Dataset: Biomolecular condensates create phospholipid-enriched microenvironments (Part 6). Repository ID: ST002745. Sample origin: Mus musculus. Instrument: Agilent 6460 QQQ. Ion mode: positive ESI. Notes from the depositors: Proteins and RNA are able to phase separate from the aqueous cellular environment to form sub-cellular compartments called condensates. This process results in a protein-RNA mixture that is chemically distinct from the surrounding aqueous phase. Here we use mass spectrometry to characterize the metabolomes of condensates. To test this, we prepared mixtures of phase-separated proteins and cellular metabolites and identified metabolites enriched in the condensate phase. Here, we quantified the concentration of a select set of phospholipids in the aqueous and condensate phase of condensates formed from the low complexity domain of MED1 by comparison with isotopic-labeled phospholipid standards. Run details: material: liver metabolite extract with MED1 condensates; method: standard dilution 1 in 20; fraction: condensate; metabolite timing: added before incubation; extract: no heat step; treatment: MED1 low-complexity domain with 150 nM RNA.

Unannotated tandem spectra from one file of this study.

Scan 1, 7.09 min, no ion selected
- large: 184.1000

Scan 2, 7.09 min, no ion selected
- large: 184.1000

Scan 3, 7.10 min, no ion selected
- large: 184.1000

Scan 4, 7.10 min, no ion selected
- large: 184.1000

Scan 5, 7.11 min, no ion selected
- large: 184.1000

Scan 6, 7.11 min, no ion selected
- large: 184.1000

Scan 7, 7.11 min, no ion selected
- large: 184.1000

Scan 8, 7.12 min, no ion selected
- large: 184.1000

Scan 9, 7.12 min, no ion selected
- large: 184.1000

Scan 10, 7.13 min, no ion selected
- large: 184.1000

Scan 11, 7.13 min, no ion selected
- large: 184.1000

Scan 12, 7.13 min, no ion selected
- large: 184.1000

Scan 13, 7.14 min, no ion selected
- large: 184.1000

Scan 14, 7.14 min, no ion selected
- large: 184.1000

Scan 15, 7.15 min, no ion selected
- large: 184.1000

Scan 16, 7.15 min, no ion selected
- large: 184.1000

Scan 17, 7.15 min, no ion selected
- large: 184.1000

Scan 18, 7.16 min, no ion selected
- large: 184.1000

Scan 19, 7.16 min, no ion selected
- large: 184.1000

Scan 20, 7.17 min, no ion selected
- large: 184.1000

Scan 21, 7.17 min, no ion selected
- large: 184.1000

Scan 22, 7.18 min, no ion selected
- large: 184.1000

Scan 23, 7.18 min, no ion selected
- large: 184.1000

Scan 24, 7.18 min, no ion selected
- large: 184.1000

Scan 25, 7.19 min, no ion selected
- large: 184.1000

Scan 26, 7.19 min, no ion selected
- large: 184.1000

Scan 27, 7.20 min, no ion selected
- large: 184.1000

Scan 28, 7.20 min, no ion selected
- large: 184.1000

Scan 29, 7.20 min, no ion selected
- large: 184.1000

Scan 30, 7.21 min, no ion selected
- large: 184.1000

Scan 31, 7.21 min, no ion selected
- large: 184.1000

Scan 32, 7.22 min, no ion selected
- large: 184.1000

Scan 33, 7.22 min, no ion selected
- large: 184.1000

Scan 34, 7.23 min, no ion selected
- large: 184.1000

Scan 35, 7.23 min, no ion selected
- large: 184.1000

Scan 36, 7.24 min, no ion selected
- large: 184.1000

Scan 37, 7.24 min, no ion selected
- large: 184.1000

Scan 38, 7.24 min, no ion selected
- large: 184.1000

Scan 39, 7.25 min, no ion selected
- large: 184.1000

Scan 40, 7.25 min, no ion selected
- large: 184.1000

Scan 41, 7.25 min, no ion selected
- large: 184.1000

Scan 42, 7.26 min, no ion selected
- large: 184.1000

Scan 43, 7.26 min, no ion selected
- large: 184.1000

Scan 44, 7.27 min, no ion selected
- large: 184.1000

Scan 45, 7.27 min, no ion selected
- large: 184.1000

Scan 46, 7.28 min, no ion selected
- large: 184.1000

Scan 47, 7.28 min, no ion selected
- large: 184.1000

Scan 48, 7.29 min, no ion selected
- large: 184.1000

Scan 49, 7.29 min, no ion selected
- large: 184.1000

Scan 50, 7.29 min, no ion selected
- large: 184.1000

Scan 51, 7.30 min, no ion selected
- large: 184.1000

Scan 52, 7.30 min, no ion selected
- large: 184.1000

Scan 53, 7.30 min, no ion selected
- large: 184.1000

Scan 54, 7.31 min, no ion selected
- large: 184.1000

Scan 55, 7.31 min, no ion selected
- large: 184.1000

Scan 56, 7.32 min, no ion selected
- large: 184.1000

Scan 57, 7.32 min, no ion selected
- large: 184.1000

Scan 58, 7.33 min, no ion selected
- large: 184.1000

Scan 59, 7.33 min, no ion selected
- large: 184.1000

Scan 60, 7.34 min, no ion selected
- large: 184.1000
